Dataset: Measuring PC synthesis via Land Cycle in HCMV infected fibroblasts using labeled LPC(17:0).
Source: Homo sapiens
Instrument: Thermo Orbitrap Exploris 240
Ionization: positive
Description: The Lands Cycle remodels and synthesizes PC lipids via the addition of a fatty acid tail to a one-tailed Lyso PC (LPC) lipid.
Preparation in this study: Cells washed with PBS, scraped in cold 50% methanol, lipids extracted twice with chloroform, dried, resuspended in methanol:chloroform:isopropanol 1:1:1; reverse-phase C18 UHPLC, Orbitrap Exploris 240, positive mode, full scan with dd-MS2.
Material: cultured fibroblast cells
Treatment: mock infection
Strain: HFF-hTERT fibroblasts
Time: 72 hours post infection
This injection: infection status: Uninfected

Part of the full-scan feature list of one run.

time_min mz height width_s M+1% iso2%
7.06 762.602 1.0e6 5 - -
7.07 906.606 1.7e7 4 56 19
7.07 629.550 7.2e6 4 48 -
7.07 889.580 7.0e6 4 50 18
7.07 882.606 5.3e6 4 45 -
7.07 518.493 2.7e6 5 46 -
7.07 605.550 2.7e6 4 34 -
7.07 865.579 2.1e6 4 48 -
7.07 776.544 1.6e6 10 56 -
7.08 836.543 2.4e6 26 - -
7.08 1466.910 2.1e6 4 80 -
7.08 1483.937 1.0e6 5 121 -
7.09 1490.116 4.3e6 6 100 -
7.09 1237.814 3.6e6 6 73 38
7.10 716.522 8.9e7 6 39 -
7.10 1448.069 3.4e6 5 91 49
7.10 1432.036 2.6e6 4 60 34
7.10 1476.091 1.6e6 6 - -
7.10 932.622 1.4e6 9 - -
7.10 1496.069 1.2e6 6 102 -
7.10 678.507 1.1e6 7 - -
7.11 770.569 7.7e6 17 46 -
7.11 738.504 5.6e6 6 41 -
7.11 575.503 2.9e6 6 60 -
7.11 1480.040 1.0e6 6 - -
7.13 806.569 2.3e7 7 53 -
7.13 764.522 1.9e7 5 52 -
7.13 1492.122 1.9e6 7 - -
7.13 1518.137 1.8e6 6 - -
7.13 369.352 1.4e6 6 - -
7.13 1478.115 1.1e6 9 - -
7.14 758.569 8.0e8 9 48 12
7.14 720.554 8.7e7 8 44 10
7.14 435.326 3.3e7 4 37 5
7.14 1474.084 3.5e6 7 92 -
7.15 740.522 2.7e7 5 49 -
7.15 536.504 2.2e6 5 42 -
7.16 1263.830 1.7e7 4 82 29
7.16 722.512 1.2e7 5 33 10
7.16 838.559 1.7e6 9 62 -
7.16 762.502 1.6e6 6 60 -
7.17 1285.811 2.2e6 5 77 -
7.17 891.595 1.1e6 6 - -
7.18 1516.131 3.5e6 7 99 -
7.18 908.621 3.0e6 6 - -
7.18 1498.082 2.1e6 5 51 -
7.18 506.493 2.0e6 4 51 -
7.18 804.550 1.9e6 7 52 -
7.18 631.566 1.4e6 7 - -
7.19 782.569 7.9e7 10 52 -
7.19 780.551 1.6e7 9 48 -
7.19 814.559 3.8e6 13 59 -
7.19 920.621 1.8e6 3 53 -
7.19 1479.121 1.1e6 8 - -
7.19 842.627 1.0e6 6 62 -
7.19 524.503 9.8e5 3 - -
7.19 1540.129 9.7e5 7 94 -
7.20 710.511 1.0e6 4 - -
7.21 790.537 1.0e7 6 48 18
7.22 909.626 1.5e6 6 57 -
7.22 812.517 1.0e6 3 - -
7.23 704.523 6.8e6 6 49 -
7.23 690.544 3.7e6 9 47 -
7.23 758.222 1.0e6 22 - -
7.24 832.585 1.2e7 9 51 -
7.24 719.606 2.3e6 7 - -
7.25 766.538 3.4e7 5 49 21
7.25 1524.100 1.3e6 4 83 49
7.25 1556.085 1.1e6 5 117 -
7.26 746.569 1.5e8 9 46 13
7.26 788.519 3.3e6 6 61 -
7.26 1532.071 1.2e6 4 67 -
7.26 1504.130 1.1e6 5 71 -
7.26 820.584 9.7e5 21 54 -
7.27 536.165 4.4e7 4 46 27
7.27 503.107 7.4e6 4 42 28
7.27 692.559 6.2e6 9 51 11
7.27 519.139 4.4e6 4 49 27
7.27 540.159 1.7e6 3 28 -
7.27 698.512 1.1e6 5 - -
7.28 742.538 1.2e7 9 44 -
7.28 299.062 1.9e6 4 - -
7.29 808.585 6.0e7 9 50 -
7.29 790.559 2.1e7 15 45 -
7.29 753.588 1.5e6 7 - -
7.29 831.570 1.1e6 8 - -
7.30 731.606 3.7e7 7 47 11
7.30 674.512 4.8e6 6 45 -
7.30 812.543 4.4e6 12 46 -
7.30 787.594 3.1e6 13 - -
7.33 830.567 1.6e6 10 - -
7.34 784.585 1.2e8 13 48 -
7.34 796.585 7.2e6 12 52 -
7.34 731.544 4.1e6 6 - -
7.34 752.519 1.1e6 5 48 -
7.34 778.538 1.1e6 7 - -
7.35 692.523 3.7e6 5 38 13
7.36 558.473 2.0e7 6 33 7
7.36 642.567 9.9e6 7 38 10
7.36 716.559 9.2e6 11 45 -
